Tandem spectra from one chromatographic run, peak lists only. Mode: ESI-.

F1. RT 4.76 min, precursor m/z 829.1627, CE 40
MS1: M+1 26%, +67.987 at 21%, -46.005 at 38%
300.9972:999,
709.6382:223,
326.6852:159,
158.8034:159,
564.6557:142

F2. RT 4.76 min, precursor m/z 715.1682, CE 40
301.0016:999,
709.4480:264,
647.1880:202,
89.0239:184,
269.2785:172,
269.9722:170,
445.7138:169,
86.0754:163,
193.9616:161,
82.0026:150,
173.1355:149

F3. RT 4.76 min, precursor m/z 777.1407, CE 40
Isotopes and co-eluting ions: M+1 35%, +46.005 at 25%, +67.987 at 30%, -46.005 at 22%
300.9698:999,
301.0139:962,
301.0322:594,
254.0783:538,
390.1910:509,
117.0863:508,
130.9667:475,
54.9466:443,
72.9698:410

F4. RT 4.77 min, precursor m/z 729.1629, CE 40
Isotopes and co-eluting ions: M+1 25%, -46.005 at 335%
300.9890:999,
710.4976:259,
710.6274:208,
78.8998:150,
104.0617:125

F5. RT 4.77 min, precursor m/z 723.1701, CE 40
214.7986:999,
96.9696:358,
96.9599:290,
214.8237:176,
78.9584:171,
301.0065:168,
331.7598:97,
211.7634:94,
96.9536:88

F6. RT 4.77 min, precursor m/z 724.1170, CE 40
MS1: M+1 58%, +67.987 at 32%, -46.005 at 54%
300.9793:999,
710.0970:328,
694.5429:184,
405.6929:170,
96.9693:157,
184.0105:147,
204.7697:134

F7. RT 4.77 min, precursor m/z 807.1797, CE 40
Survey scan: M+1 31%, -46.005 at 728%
301.0088:999,
663.6658:520,
529.8115:468,
425.9661:435,
58.0315:420

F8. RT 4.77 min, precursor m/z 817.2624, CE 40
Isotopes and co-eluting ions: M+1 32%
301.0021:999,
709.2959:259,
146.1199:201,
106.0012:168,
88.9874:159,
150.9500:157,
399.0358:154,
98.0930:151

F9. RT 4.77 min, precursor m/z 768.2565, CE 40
301.0127:999,
300.9656:740,
469.1356:486,
227.8341:462

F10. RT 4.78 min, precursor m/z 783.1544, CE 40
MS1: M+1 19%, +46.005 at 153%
300.9854:999,
67.9183:884,
389.1153:701,
403.2553:684,
191.8057:608

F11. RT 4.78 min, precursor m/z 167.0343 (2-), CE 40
167.0339:999,
152.0106:689,
138.9284:367,
123.0445:309,
300.9978:304,
139.0408:135,
123.0076:121,
139.0021:116,
108.0219:106,
124.0164:96,
147.0072:87,
62.5153:77,
68.9945:65,
123.0552:60,
125.0248:57,
68.9981:50,
67.0185:49,
62.5182:47,
111.0082:44,
227.6058:43,
175.7847:43,
74.7426:40,
61.4882:40,
155.0638:39,
75.7681:39,
137.9181:37,
87.3421:37

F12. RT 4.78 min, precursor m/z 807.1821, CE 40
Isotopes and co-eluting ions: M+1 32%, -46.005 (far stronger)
300.9958:999,
710.0133:335,
795.7620:199,
520.3538:175,
370.1624:160,
250.9834:155,
626.2668:147

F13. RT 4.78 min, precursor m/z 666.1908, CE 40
300.9869:999,
134.0253:593,
161.8583:192,
275.0874:167,
174.1318:165,
604.0508:163,
82.0226:155,
111.8977:142

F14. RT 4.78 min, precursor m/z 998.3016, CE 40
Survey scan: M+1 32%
300.9814:999,
301.0480:299,
916.4125:272,
300.9160:251,
301.0931:232,
710.6364:220,
133.9366:199,
206.0026:198

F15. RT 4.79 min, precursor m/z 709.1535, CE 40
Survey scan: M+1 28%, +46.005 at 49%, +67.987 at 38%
213.8629:999,
300.9722:133,
663.1548:113,
301.0119:111,
69.0132:66,
533.6730:65,
358.0898:61,
589.4297:60,
494.4398:59,
462.2950:59,
57.9684:54

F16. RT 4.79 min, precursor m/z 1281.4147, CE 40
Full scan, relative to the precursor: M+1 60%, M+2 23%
300.9989:999,
710.8389:369,
114.1130:242,
1194.4545:222,
835.2748:218,
967.4195:209,
1168.7461:194,
144.8824:171

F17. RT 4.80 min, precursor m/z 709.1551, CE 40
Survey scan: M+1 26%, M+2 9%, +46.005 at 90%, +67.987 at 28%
214.1956:999,
300.9742:191,
452.3805:88,
301.0380:86,
291.3407:83,
518.1146:81,
225.2866:81,
663.1487:77,
184.0793:76,
51.0739:70

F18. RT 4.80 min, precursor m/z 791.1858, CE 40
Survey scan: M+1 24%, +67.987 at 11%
300.9961:999,
503.0122:630,
463.9087:498,
115.1086:461,
89.9967:452

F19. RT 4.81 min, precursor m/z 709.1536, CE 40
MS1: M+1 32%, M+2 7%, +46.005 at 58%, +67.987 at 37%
301.0005:999,
663.1570:992,
328.2174:513,
617.7744:489,
163.1248:456

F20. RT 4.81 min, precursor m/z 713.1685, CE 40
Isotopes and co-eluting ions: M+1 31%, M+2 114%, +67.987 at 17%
301.0064:999,
709.5968:390,
300.9648:307,
125.0242:218,
54.0595:189

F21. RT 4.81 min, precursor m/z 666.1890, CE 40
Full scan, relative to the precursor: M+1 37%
134.0255:999,
300.9969:871,
162.0205:375,
134.0153:314,
609.9702:285,
253.2074:189,
186.8986:184

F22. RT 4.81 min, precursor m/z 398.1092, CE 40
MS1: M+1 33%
300.9789:999,
87.0082:811,
174.0574:686,
148.0414:631,
59.0129:574,
71.0133:457,
73.8991:405,
240.1657:393,
101.8830:371,
130.0671:360

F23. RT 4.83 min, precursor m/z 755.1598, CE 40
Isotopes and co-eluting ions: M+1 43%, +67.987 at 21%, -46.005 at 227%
301.0014:999,
654.2371:377,
333.3013:358,
106.0110:334

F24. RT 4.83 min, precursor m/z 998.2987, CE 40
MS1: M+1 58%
301.0065:999,
300.9507:439,
446.8351:319,
312.2808:306,
132.9531:273,
376.7088:273,
145.8755:267,
166.1878:256,
257.7726:249,
96.9127:239

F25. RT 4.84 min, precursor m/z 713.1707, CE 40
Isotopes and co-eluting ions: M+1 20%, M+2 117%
217.0973:999,
300.9867:339,
100.0812:125,
54.0045:119,
79.8790:113

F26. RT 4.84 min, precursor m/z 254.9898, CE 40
170.9871:999,
104.9956:334,
142.9931:281,
190.9950:258,
152.9972:222,
187.0621:188,
217.1127:178,
92.9950:169,
217.0741:160,
59.0130:127,
173.0040:123,
60.9720:98,
186.9285:94,
57.9422:88

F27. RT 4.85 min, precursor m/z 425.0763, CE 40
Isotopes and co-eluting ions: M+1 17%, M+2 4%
425.0763:999,
96.9590:946,
241.0021:142,
95.9512:77,
79.9562:74,
138.9697:47

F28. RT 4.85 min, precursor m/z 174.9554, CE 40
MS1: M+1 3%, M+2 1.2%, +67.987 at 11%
146.9603:999,
118.9652:307,
174.9556:158

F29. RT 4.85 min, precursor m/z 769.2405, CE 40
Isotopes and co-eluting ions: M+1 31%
214.8300:999,
301.0103:154,
136.7345:84,
62.7294:80,
622.6459:79,
219.6726:71,
120.7989:70,
86.4064:63

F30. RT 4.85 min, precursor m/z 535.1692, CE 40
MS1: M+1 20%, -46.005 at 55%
215.0560:999,
300.9936:291,
165.0569:116,
489.1683:106,
148.9351:95,
274.8592:86,
500.5186:82,
428.7067:75

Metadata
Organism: Triticum aestivum
MS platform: Thermo Q Exactive HF-X Orbitrap
Preparation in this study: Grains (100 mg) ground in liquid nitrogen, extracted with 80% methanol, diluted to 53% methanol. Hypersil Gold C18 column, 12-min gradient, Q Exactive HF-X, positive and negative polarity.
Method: negative polarity, C18
Strain: Zhoumai 22
Material: grain
Extract: 80% methanol
Sample: sample source: wheat grains
Data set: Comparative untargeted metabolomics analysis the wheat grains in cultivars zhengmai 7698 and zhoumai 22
